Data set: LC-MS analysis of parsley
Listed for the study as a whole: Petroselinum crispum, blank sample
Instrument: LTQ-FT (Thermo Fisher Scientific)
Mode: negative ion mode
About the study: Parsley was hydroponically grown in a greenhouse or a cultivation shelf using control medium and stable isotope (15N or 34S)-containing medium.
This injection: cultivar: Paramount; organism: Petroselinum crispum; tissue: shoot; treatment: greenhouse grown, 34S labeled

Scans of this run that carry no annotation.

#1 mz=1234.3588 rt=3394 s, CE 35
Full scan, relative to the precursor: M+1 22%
strong (>30%): 1202.1158 1215.3320 1050.6080
medium (5-30%): 410.3062 1151.8984 1213.5715 1070.0726 747.2930

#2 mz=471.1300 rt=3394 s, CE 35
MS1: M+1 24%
strong (>30%): 307.1114 427.1956
medium (5-30%): 163.0218 325.2192 145.0223
weak (<5%): 453.1739 350.2218

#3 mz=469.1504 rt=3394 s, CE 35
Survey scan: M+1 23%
strong (>30%): 349.0935 325.1976 144.9880 163.0363
medium (5-30%): 367.0858 187.0789 409.0984
weak (<5%): 305.1771 407.2286

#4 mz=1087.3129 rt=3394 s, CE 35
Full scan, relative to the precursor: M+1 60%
strong (>30%): 925.4402 926.4668
medium (5-30%): 776.4324 570.5590 943.9845 779.9144 986.4331 523.6802 550.5911 618.3333 455.3542 924.3461 552.2899
weak (<5%): 687.3284

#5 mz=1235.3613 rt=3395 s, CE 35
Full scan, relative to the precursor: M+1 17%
strong (>30%): 1191.6986 1058.2146 1203.4182 1191.0273
medium (5-30%): 1216.9735 746.8818

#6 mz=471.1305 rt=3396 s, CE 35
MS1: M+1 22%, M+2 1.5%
strong (>30%): 307.1718 427.2647
medium (5-30%): 163.1256 325.2186 144.9624
weak (<5%): 350.2716 349.3181 326.2386

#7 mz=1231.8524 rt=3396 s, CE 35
strong (>30%): 1211.7705 1187.1130 923.5780 1067.6052 1213.5386 472.2368 1087.3456 821.3153 1066.9685 779.2445 617.1945
medium (5-30%): 1201.5518 819.2620 1144.9785

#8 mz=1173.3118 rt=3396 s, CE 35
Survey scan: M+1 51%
strong (>30%): 1086.3026 996.0978 901.2771 902.6271 609.7281 1125.4526 611.3478 803.6388 1129.3542 526.3394
medium (5-30%): 545.2878

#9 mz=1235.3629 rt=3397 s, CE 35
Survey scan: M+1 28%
strong (>30%): 525.1890 646.7732 1059.3536 951.0848
medium (5-30%): 1142.9368 641.6216 962.6766 1217.1562

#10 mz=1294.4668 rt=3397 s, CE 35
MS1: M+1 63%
strong (>30%): 563.9367 639.0328 553.2792

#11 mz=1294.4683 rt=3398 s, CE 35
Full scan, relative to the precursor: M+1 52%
strong (>30%): 564.2579 621.2228 638.1470

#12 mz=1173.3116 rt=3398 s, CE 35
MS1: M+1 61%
strong (>30%): 863.2085 904.2203 878.3401
